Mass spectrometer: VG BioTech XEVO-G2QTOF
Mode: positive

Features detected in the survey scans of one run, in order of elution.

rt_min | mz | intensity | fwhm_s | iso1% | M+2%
11.06 | 236.144 | 3.7e2 | 3 | - | -
11.06 | 600.424 | 4.9e2 | 1 | - | -
11.06 | 609.310 | 4.8e2 | 0 | - | -
11.07 | 315.251 | 4.2e2 | 2 | - | -
11.07 | 225.169 | 3.7e2 | 2 | - | -
11.07 | 268.084 | 4.2e2 | 2 | - | -
11.07 | 615.397 | 7.7e2 | 2 | 34 | -
11.07 | 163.111 | 5.5e2 | 2 | - | -
11.08 | 251.184 | 4.3e2 | 1 | - | -
11.08 | 153.139 | 6.4e2 | 3 | - | -
11.08 | 611.329 | 5.1e2 | 2 | - | -
11.08 | 617.417 | 4.8e2 | 2 | - | -
11.08 | 381.243 | 6.5e2 | 2 | - | -
11.08 | 279.231 | 5.2e2 | 1 | - | -
11.08 | 616.412 | 6.3e2 | 1 | - | -
11.09 | 271.282 | 6.3e2 | 3 | - | -
11.09 | 391.283 | 6.1e2 | 1 | - | -
11.09 | 142.098 | 4.0e2 | 2 | - | -
11.09 | 435.283 | 3.7e2 | 1 | - | -
11.09 | 207.159 | 6.2e2 | 8 | - | -
11.09 | 245.116 | 4.0e2 | 7 | - | -
11.10 | 225.167 | 5.0e2 | 2 | - | -
11.10 | 236.145 | 4.8e2 | 1 | - | -
11.10 | 255.233 | 3.9e2 | 2 | - | -
11.10 | 187.126 | 3.8e2 | 3 | - | -
11.10 | 1243.559 | 7.0e2 | 1 | - | -
11.10 | 624.283 | 8.3e2 | 2 | - | -
11.10 | 1240.523 | 5.1e2 | 2 | - | -
11.10 | 1243.525 | 5.6e2 | 1 | - | -
11.11 | 793.231 | 6.0e2 | 1 | - | -
11.11 | 624.267 | 5.5e2 | 1 | - | -
11.11 | 153.136 | 6.1e2 | 1 | - | -
11.11 | 354.405 | 5.7e2 | 2 | - | -
11.11 | 289.218 | 4.2e2 | 1 | - | -
11.11 | 654.306 | 5.3e2 | 1 | - | -
11.12 | 1240.509 | 4.0e2 | 1 | - | -
11.12 | 247.246 | 5.2e2 | 1 | - | -
11.12 | 235.182 | 5.2e2 | 2 | - | -
11.12 | 609.260 | 4.2e2 | 1 | - | -
11.12 | 247.241 | 5.2e2 | 2 | - | -
11.12 | 155.106 | 3.8e2 | 1 | - | -
11.12 | 236.143 | 3.8e2 | 4 | - | -
11.13 | 254.154 | 3.8e2 | 2 | - | -
11.13 | 109.101 | 3.8e2 | 1 | - | -
11.13 | 251.183 | 3.8e2 | 2 | - | -
11.13 | 659.234 | 8.1e2 | 2 | - | -
11.13 | 104.107 | 5.8e2 | 4 | - | -
11.13 | 124.085 | 4.4e2 | 1 | - | -
11.13 | 654.315 | 4.7e2 | 1 | - | -
11.13 | 124.087 | 4.6e2 | 4 | - | -
11.14 | 609.275 | 7.3e2 | 3 | - | -
11.14 | 270.282 | 3.9e2 | 1 | - | -
11.14 | 654.295 | 6.0e2 | 3 | - | -
11.14 | 279.232 | 4.2e2 | 2 | - | -
11.14 | 149.024 | 6.2e2 | 1 | - | -
11.14 | 225.169 | 5.4e2 | 2 | - | -
11.15 | 610.277 | 3.7e2 | 3 | 56 | -
11.15 | 620.277 | 8.6e2 | 1 | - | -
11.15 | 381.242 | 4.2e2 | 2 | - | -
11.15 | 235.184 | 3.7e2 | 2 | - | -
11.16 | 267.271 | 4.4e2 | 1 | - | -
11.16 | 171.149 | 8.9e2 | 15 | - | -
11.17 | 136.021 | 3.8e2 | 3 | - | -
11.17 | 661.403 | 3.9e2 | 1 | - | -
11.17 | 240.155 | 4.4e2 | 1 | - | -
11.17 | 338.335 | 4.6e2 | 2 | - | -
11.17 | 801.479 | 3.6e2 | 0 | - | -
11.18 | 354.413 | 4.7e2 | 2 | - | -
11.18 | 181.124 | 7.4e2 | 1 | - | -
11.18 | 235.180 | 4.5e2 | 2 | - | -
11.18 | 242.284 | 4.0e2 | 1 | - | -
11.18 | 111.020 | 5.9e2 | 1 | - | -
11.18 | 637.262 | 4.4e2 | 1 | - | -
11.18 | 637.269 | 6.2e2 | 1 | 54 | -
11.18 | 181.119 | 5.4e2 | 1 | - | -
11.19 | 254.156 | 4.3e2 | 2 | - | -
11.19 | 142.118 | 4.2e2 | 1 | - | -
11.19 | 281.251 | 3.8e2 | 1 | - | -
11.19 | 381.245 | 3.9e2 | 2 | - | -
11.19 | 236.144 | 4.3e2 | 3 | - | -
11.19 | 637.277 | 3.7e2 | 1 | - | -
11.19 | 583.436 | 3.7e2 | 1 | - | -
11.20 | 128.107 | 4.6e2 | 1 | - | -
11.20 | 207.158 | 6.6e2 | 4 | - | -
11.20 | 240.158 | 6.2e2 | 4 | - | -
11.20 | 142.097 | 4.0e2 | 1 | - | -
11.20 | 170.096 | 3.7e2 | 2 | - | -
11.20 | 595.274 | 7.1e2 | 1 | - | -
11.20 | 354.409 | 5.1e2 | 1 | - | -
11.20 | 272.268 | 4.9e2 | 1 | - | -
11.20 | 621.251 | 4.0e2 | 1 | - | -
11.21 | 621.264 | 6.4e2 | 1 | - | -
11.21 | 242.288 | 4.4e2 | 1 | - | -
11.21 | 622.276 | 4.1e2 | 1 | - | -
11.21 | 289.138 | 3.9e2 | 1 | - | -
11.22 | 845.473 | 4.5e2 | 1 | - | -
11.22 | 824.555 | 4.6e2 | 1 | - | -
11.22 | 584.476 | 3.7e2 | 1 | - | -
11.22 | 338.341 | 4.4e2 | 3 | - | -
11.22 | 662.406 | 4.4e2 | 1 | - | -
11.22 | 845.485 | 8.3e2 | 3 | - | -
11.22 | 251.185 | 4.5e2 | 3 | - | -
11.22 | 187.125 | 4.3e2 | 1 | - | -
11.23 | 480.276 | 4.4e2 | 1 | - | -
11.23 | 354.409 | 6.2e2 | 3 | - | -
11.23 | 225.170 | 3.8e2 | 1 | - | -
11.23 | 617.424 | 5.1e2 | 2 | - | -
11.23 | 316.202 | 4.2e2 | 1 | - | -
11.23 | 315.197 | 3.6e2 | 1 | - | -
11.23 | 615.406 | 1.1e3 | 2 | 45 | -
11.23 | 381.243 | 9.7e2 | 2 | 40 | -
11.24 | 142.097 | 4.3e2 | 1 | - | -
11.24 | 254.155 | 4.0e2 | 1 | - | -
11.24 | 315.193 | 3.9e2 | 1 | - | -
11.24 | 270.277 | 5.8e2 | 3 | - | -
11.24 | 163.112 | 7.8e2 | 2 | - | -
11.24 | 846.486 | 4.6e2 | 2 | - | -
11.24 | 237.149 | 4.0e2 | 2 | - | -
11.24 | 128.104 | 3.7e2 | 2 | - | -
11.24 | 616.400 | 4.5e2 | 1 | - | -
11.24 | 281.248 | 4.4e2 | 2 | - | -
11.25 | 451.285 | 9.6e2 | 3 | 34 | -
11.25 | 662.416 | 9.5e2 | 1 | - | -
11.25 | 473.324 | 4.4e2 | 3 | 27 | -
11.25 | 146.980 | 1.0e3 | 5 | - | -
11.25 | 240.160 | 5.0e2 | 2 | - | -
11.25 | 601.410 | 4.3e2 | 1 | - | -
11.25 | 480.275 | 3.8e2 | 2 | - | -
11.26 | 381.246 | 4.1e2 | 1 | - | -
11.26 | 270.281 | 3.7e2 | 2 | - | -
11.27 | 153.138 | 7.7e2 | 1 | - | -
11.27 | 339.339 | 4.0e2 | 1 | - | -
11.27 | 334.308 | 5.6e2 | 3 | - | -
11.27 | 829.465 | 4.5e2 | 1 | - | -
11.28 | 142.123 | 7.7e2 | 7 | - | -
11.28 | 354.416 | 4.9e2 | 1 | - | -
11.28 | 830.494 | 3.9e2 | 1 | - | -
11.29 | 829.484 | 9.0e2 | 2 | - | -
11.29 | 611.472 | 5.1e2 | 2 | - | -
11.30 | 254.154 | 4.5e2 | 1 | - | -
11.30 | 240.158 | 6.7e2 | 2 | - | -
11.30 | 611.460 | 4.3e2 | 1 | - | -
11.30 | 242.284 | 3.8e2 | 3 | - | -
11.30 | 830.475 | 4.1e2 | 2 | 41 | -
11.30 | 422.302 | 1.1e3 | 4 | - | -
11.31 | 339.345 | 1.0e3 | 4 | - | -
11.31 | 254.150 | 3.8e2 | 1 | - | -
11.31 | 236.145 | 4.9e2 | 1 | - | -
11.31 | 451.285 | 7.8e2 | 1 | - | -
11.31 | 601.410 | 4.2e2 | 1 | - | -
11.31 | 128.107 | 5.2e2 | 1 | - | -
11.31 | 616.407 | 4.3e2 | 3 | - | -
11.31 | 829.496 | 5.3e2 | 1 | - | -
11.32 | 662.424 | 4.7e2 | 1 | - | -
11.32 | 163.111 | 4.1e2 | 3 | - | -
11.32 | 299.701 | 9.2e2 | 3 | - | -
11.32 | 616.418 | 4.2e2 | 1 | - | -
11.32 | 381.243 | 8.5e2 | 3 | - | -
11.32 | 207.159 | 6.3e2 | 3 | - | -
11.32 | 315.196 | 5.5e2 | 1 | - | -
11.32 | 480.284 | 5.4e2 | 1 | - | -
11.33 | 451.286 | 6.9e2 | 1 | - | -
11.33 | 130.157 | 4.9e2 | 1 | - | -
11.33 | 615.404 | 8.9e2 | 4 | - | -
11.33 | 381.246 | 6.4e2 | 1 | - | -
11.33 | 451.279 | 4.7e2 | 1 | - | -
11.33 | 827.471 | 6.9e2 | 2 | - | -
11.33 | 624.299 | 6.6e2 | 1 | - | -
11.33 | 829.481 | 6.5e2 | 2 | - | -
11.33 | 662.416 | 7.6e2 | 1 | - | -
11.34 | 480.278 | 3.7e2 | 1 | - | -
11.34 | 130.159 | 6.8e2 | 9 | - | -
11.34 | 565.144 | 3.9e2 | 1 | - | -
11.34 | 621.272 | 3.7e2 | 4 | - | -
11.34 | 616.411 | 4.7e2 | 1 | - | -
11.34 | 142.122 | 9.7e2 | 4 | - | -
11.34 | 225.167 | 4.8e2 | 8 | - | -
11.34 | 207.159 | 3.7e2 | 2 | - | -
11.35 | 624.291 | 6.2e2 | 1 | - | -
11.35 | 351.189 | 3.7e2 | 2 | - | -
11.35 | 254.154 | 5.3e2 | 1 | - | -
11.35 | 381.231 | 3.7e2 | 2 | - | -
11.35 | 236.144 | 4.5e2 | 3 | - | -
11.35 | 234.964 | 4.0e2 | 3 | - | -
11.35 | 142.100 | 3.9e2 | 1 | - | -
11.35 | 615.415 | 5.1e2 | 1 | - | -
11.35 | 240.160 | 6.0e2 | 4 | - | -
11.36 | 124.087 | 5.5e2 | 5 | - | -
11.36 | 830.493 | 4.3e2 | 2 | - | -
11.36 | 623.279 | 6.0e2 | 1 | - | -
11.36 | 367.185 | 5.8e2 | 1 | - | -
11.36 | 254.153 | 5.4e2 | 2 | - | -
11.36 | 104.107 | 1.0e3 | 13 | - | -
11.36 | 149.024 | 4.0e2 | 1 | - | -
11.36 | 661.423 | 4.1e2 | 1 | - | -
11.37 | 153.138 | 7.4e2 | 4 | - | -
11.37 | 225.170 | 4.6e2 | 1 | - | -
11.37 | 236.142 | 4.3e2 | 3 | - | -
11.37 | 242.285 | 3.8e2 | 6 | - | -
11.37 | 182.189 | 3.8e2 | 2 | - | -
11.37 | 349.178 | 4.1e2 | 1 | - | -
11.37 | 240.161 | 5.7e2 | 1 | - | -
11.37 | 565.147 | 5.5e2 | 2 | 22 | -
11.37 | 112.087 | 4.0e2 | 1 | - | -
11.37 | 384.351 | 3.9e2 | 1 | - | -
11.38 | 207.161 | 5.2e2 | 1 | - | -
11.38 | 245.115 | 8.6e2 | 1 | - | -
11.38 | 289.141 | 4.9e2 | 2 | - | -
11.38 | 381.240 | 4.7e2 | 1 | - | -
11.39 | 479.274 | 4.9e2 | 2 | - | -
11.39 | 182.188 | 3.8e2 | 1 | - | -
11.40 | 624.285 | 4.8e2 | 3 | - | -
11.40 | 568.424 | 3.6e2 | 1 | - | -
11.40 | 652.297 | 6.5e2 | 1 | - | -
11.40 | 638.278 | 5.2e2 | 1 | - | -
11.40 | 673.288 | 4.6e2 | 2 | 49 | -
11.41 | 567.424 | 7.9e2 | 1 | - | -
11.41 | 1212.557 | 7.0e2 | 1 | - | -
11.41 | 638.266 | 6.2e2 | 3 | - | -
11.41 | 693.239 | 4.2e2 | 1 | 47 | -
11.41 | 640.279 | 9.8e2 | 3 | - | -
11.41 | 652.281 | 9.2e2 | 3 | 23 | -
11.41 | 1212.574 | 5.0e2 | 2 | - | -
11.41 | 694.285 | 4.5e2 | 2 | - | -
11.41 | 124.088 | 3.9e2 | 0 | - | -
11.42 | 1216.554 | 5.4e2 | 2 | 26 | -
11.42 | 1253.506 | 6.2e2 | 2 | - | -
11.42 | 274.138 | 6.9e2 | 3 | - | -
11.42 | 242.281 | 3.9e2 | 2 | - | -
11.42 | 653.265 | 3.7e2 | 1 | 52 | -
11.42 | 671.274 | 8.0e2 | 3 | - | -
11.42 | 1254.534 | 4.2e2 | 2 | - | -
11.42 | 647.236 | 6.9e2 | 2 | 53 | -
11.42 | 207.159 | 4.9e2 | 7 | - | -
11.42 | 608.215 | 4.0e2 | 2 | - | -
11.45 | 182.190 | 4.4e2 | 1 | - | -
11.46 | 606.301 | 6.6e2 | 1 | - | -
11.46 | 171.148 | 6.5e2 | 7 | - | -
11.46 | 829.484 | 3.9e2 | 2 | - | -
11.46 | 647.245 | 6.4e2 | 1 | - | -
11.46 | 153.139 | 5.0e2 | 1 | - | -
11.47 | 829.497 | 4.1e2 | 1 | - | -
11.48 | 111.020 | 4.2e2 | 1 | - | -
11.48 | 236.143 | 4.2e2 | 1 | - | -
11.48 | 349.177 | 3.7e2 | 1 | - | -
11.48 | 142.122 | 9.9e2 | 11 | - | -
11.48 | 335.202 | 4.2e2 | 1 | - | -
11.48 | 335.197 | 4.0e2 | 1 | - | -
11.49 | 609.306 | 5.8e2 | 1 | - | -
11.49 | 254.156 | 4.0e2 | 1 | - | -
11.50 | 646.258 | 4.3e2 | 1 | - | -
11.50 | 436.344 | 5.3e2 | 1 | - | -
11.50 | 279.159 | 9.4e2 | 2 | - | -
11.51 | 853.587 | 3.8e2 | 1 | - | -
11.51 | 167.034 | 8.7e2 | 4 | - | -
11.51 | 319.296 | 5.9e2 | 2 | - | -
11.51 | 854.586 | 4.7e2 | 1 | - | -
11.52 | 898.607 | 1.0e3 | 1 | - | -
11.52 | 354.410 | 6.0e2 | 3 | - | -
11.52 | 765.531 | 6.8e2 | 0 | - | -
11.52 | 985.639 | 4.2e2 | 3 | - | -
11.52 | 876.671 | 3.8e2 | 1 | - | -
11.53 | 942.631 | 5.2e2 | 2 | - | -
11.53 | 409.266 | 5.0e2 | 1 | - | -
11.53 | 236.142 | 4.0e2 | 1 | - | -
11.53 | 349.180 | 4.0e2 | 2 | - | -
11.53 | 182.190 | 3.6e2 | 2 | - | -
11.53 | 289.141 | 6.8e2 | 4 | - | -
11.53 | 279.164 | 4.3e2 | 1 | - | -
11.53 | 512.302 | 4.1e2 | 1 | - | -
11.53 | 899.598 | 6.1e2 | 5 | - | -
11.53 | 986.644 | 3.6e2 | 1 | - | -
11.54 | 392.293 | 1.1e3 | 0 | - | -
11.54 | 899.618 | 4.3e2 | 1 | - | -
11.54 | 853.592 | 1.0e3 | 1 | - | -
11.54 | 104.108 | 6.0e2 | 3 | - | -
11.54 | 338.341 | 5.0e2 | 3 | - | -
11.54 | 565.148 | 4.2e2 | 1 | - | -
11.54 | 371.316 | 3.6e2 | 2 | - | -
11.54 | 766.524 | 1.0e3 | 1 | - | -
11.54 | 855.571 | 6.7e2 | 4 | 42 | -
11.55 | 130.159 | 6.8e2 | 2 | - | -
11.55 | 490.290 | 4.8e2 | 2 | - | -
11.55 | 645.247 | 4.2e2 | 1 | - | -
11.55 | 767.503 | 3.8e2 | 2 | - | -
11.55 | 942.631 | 4.7e2 | 1 | - | -
11.55 | 392.293 | 8.0e2 | 1 | - | -
11.55 | 409.274 | 3.8e2 | 1 | - | -
11.55 | 723.495 | 5.9e2 | 2 | - | -
11.55 | 832.625 | 5.5e2 | 1 | - | -
11.55 | 744.597 | 4.9e2 | 1 | - | -
11.55 | 633.444 | 5.9e2 | 0 | - | -
11.55 | 767.528 | 3.9e2 | 1 | - | -
11.56 | 335.198 | 4.3e2 | 3 | - | -
11.56 | 811.527 | 4.5e2 | 2 | - | -
11.56 | 745.591 | 3.9e2 | 2 | - | -
11.56 | 245.116 | 1.1e3 | 5 | - | -
11.56 | 634.441 | 7.6e2 | 1 | - | -
11.56 | 855.557 | 5.6e2 | 1 | - | -
11.56 | 942.610 | 4.8e2 | 1 | - | -
11.57 | 608.297 | 6.8e2 | 2 | - | -
11.57 | 854.585 | 9.4e2 | 2 | - | -
11.57 | 679.342 | 5.6e2 | 1 | - | -
11.57 | 585.442 | 1.0e3 | 1 | - | -
11.57 | 354.409 | 5.9e2 | 2 | - | -
11.57 | 568.486 | 3.9e2 | 1 | - | -
11.58 | 338.343 | 6.0e2 | 1 | - | -
11.58 | 898.578 | 5.0e2 | 2 | - | -
11.58 | 128.107 | 4.3e2 | 3 | - | -
11.58 | 760.415 | 8.8e2 | 1 | - | -
11.58 | 941.602 | 6.2e2 | 1 | - | -
11.58 | 810.573 | 3.6e2 | 1 | - | -
11.58 | 788.612 | 8.9e2 | 2 | - | -
11.58 | 720.384 | 1.1e3 | 1 | - | -
11.58 | 792.566 | 9.4e2 | 1 | 53 | -
11.58 | 613.508 | 5.1e2 | 5 | 38 | -
11.59 | 941.629 | 7.5e2 | 1 | 76 | -
11.59 | 744.589 | 9.2e2 | 1 | - | -
11.59 | 898.610 | 8.8e2 | 1 | - | -
11.59 | 832.639 | 7.6e2 | 2 | - | -
11.59 | 608.305 | 7.3e2 | 1 | - | -
11.59 | 700.555 | 1.1e3 | 6 | - | -
11.59 | 744.581 | 9.4e2 | 2 | - | -
11.59 | 612.523 | 4.7e2 | 1 | - | -
11.59 | 568.492 | 3.9e2 | 1 | - | -
11.59 | 789.615 | 4.0e2 | 4 | - | -
11.59 | 680.362 | 4.0e2 | 2 | - | -
11.59 | 821.421 | 5.9e2 | 1 | - | -
11.60 | 854.553 | 8.8e2 | 2 | 66 | -
11.60 | 821.407 | 5.4e2 | 2 | - | -
11.60 | 457.335 | 4.9e2 | 1 | - | -
11.60 | 876.654 | 4.3e2 | 4 | - | -
11.60 | 722.488 | 9.5e2 | 2 | - | -
11.60 | 391.287 | 5.8e2 | 2 | - | -
11.60 | 767.503 | 5.6e2 | 1 | - | -
11.60 | 742.347 | 5.5e2 | 1 | 27 | -
11.60 | 832.627 | 4.7e2 | 1 | - | -
11.60 | 876.666 | 4.2e2 | 3 | 54 | -
11.60 | 171.148 | 4.1e2 | 1 | - | -
11.60 | 680.351 | 7.6e2 | 2 | - | -
11.60 | 391.282 | 6.3e2 | 1 | - | -
11.60 | 810.528 | 5.5e2 | 1 | - | -
11.60 | 307.228 | 4.7e2 | 2 | - | -
11.60 | 590.396 | 4.0e2 | 1 | - | -
11.60 | 738.487 | 5.6e2 | 3 | 45 | -
11.60 | 254.153 | 4.9e2 | 1 | - | -
11.60 | 335.257 | 4.5e2 | 3 | - | -
11.60 | 524.462 | 4.0e2 | 1 | - | -
11.60 | 788.615 | 6.6e2 | 1 | - | -
11.60 | 608.295 | 6.3e2 | 1 | - | -
11.60 | 792.590 | 4.7e2 | 2 | - | -
11.60 | 657.528 | 3.9e2 | 1 | - | -
11.60 | 745.585 | 3.7e2 | 2 | - | -
11.61 | 590.416 | 7.0e2 | 5 | - | -
11.61 | 700.566 | 1.1e3 | 1 | 37 | -
11.61 | 810.543 | 1.0e3 | 2 | 37 | -
11.61 | 502.362 | 6.0e2 | 1 | - | -
11.61 | 567.437 | 4.0e2 | 2 | - | -
11.61 | 723.504 | 3.8e2 | 1 | - | -
11.61 | 634.441 | 1.0e3 | 2 | - | -
11.61 | 899.595 | 4.0e2 | 1 | - | -
11.61 | 898.572 | 4.0e2 | 1 | - | -
11.61 | 657.546 | 3.8e2 | 1 | - | -
11.61 | 568.478 | 9.5e2 | 5 | 33 | -
11.61 | 104.107 | 7.5e2 | 3 | - | -
11.61 | 596.512 | 4.2e2 | 2 | - | -
11.61 | 591.404 | 4.0e2 | 1 | - | -
11.61 | 853.403 | 3.6e2 | 2 | 46 | -
11.61 | 793.567 | 9.4e2 | 2 | - | -
11.61 | 781.381 | 6.7e2 | 3 | - | -
11.61 | 832.635 | 5.6e2 | 1 | - | -
11.61 | 941.598 | 4.6e2 | 2 | - | -
11.61 | 458.333 | 4.4e2 | 0 | - | -
11.62 | 855.572 | 5.3e2 | 1 | 45 | -
11.62 | 552.484 | 5.3e2 | 4 | 36 | -
11.62 | 307.223 | 5.0e2 | 1 | - | -
11.62 | 524.464 | 5.0e2 | 1 | - | -
11.62 | 635.437 | 4.9e2 | 3 | - | -
11.62 | 821.397 | 4.8e2 | 1 | 42 | -
11.62 | 855.405 | 4.8e2 | 2 | - | -
11.62 | 236.144 | 4.5e2 | 2 | - | -
11.62 | 744.609 | 3.9e2 | 1 | - | -
11.62 | 171.152 | 3.7e2 | 1 | - | -
11.62 | 657.538 | 4.0e2 | 1 | - | -
11.62 | 587.457 | 4.4e2 | 3 | - | -
11.62 | 742.357 | 4.3e2 | 1 | - | -
11.62 | 589.395 | 8.6e2 | 1 | - | -
11.62 | 721.388 | 5.8e2 | 2 | - | -
11.62 | 546.387 | 4.7e2 | 3 | - | -
11.62 | 464.434 | 3.9e2 | 2 | - | -
11.63 | 817.557 | 5.5e2 | 3 | - | -
11.63 | 608.299 | 5.1e2 | 1 | - | -
11.63 | 281.294 | 4.4e2 | 2 | - | -
11.63 | 541.391 | 3.8e2 | 2 | - | -
11.63 | 524.453 | 6.9e2 | 3 | 36 | -
11.63 | 721.376 | 5.0e2 | 2 | - | -
11.63 | 855.557 | 4.6e2 | 1 | - | -
11.63 | 480.423 | 4.4e2 | 0 | - | -
11.63 | 413.302 | 6.8e2 | 5 | - | -
11.63 | 657.522 | 3.7e2 | 0 | - | -
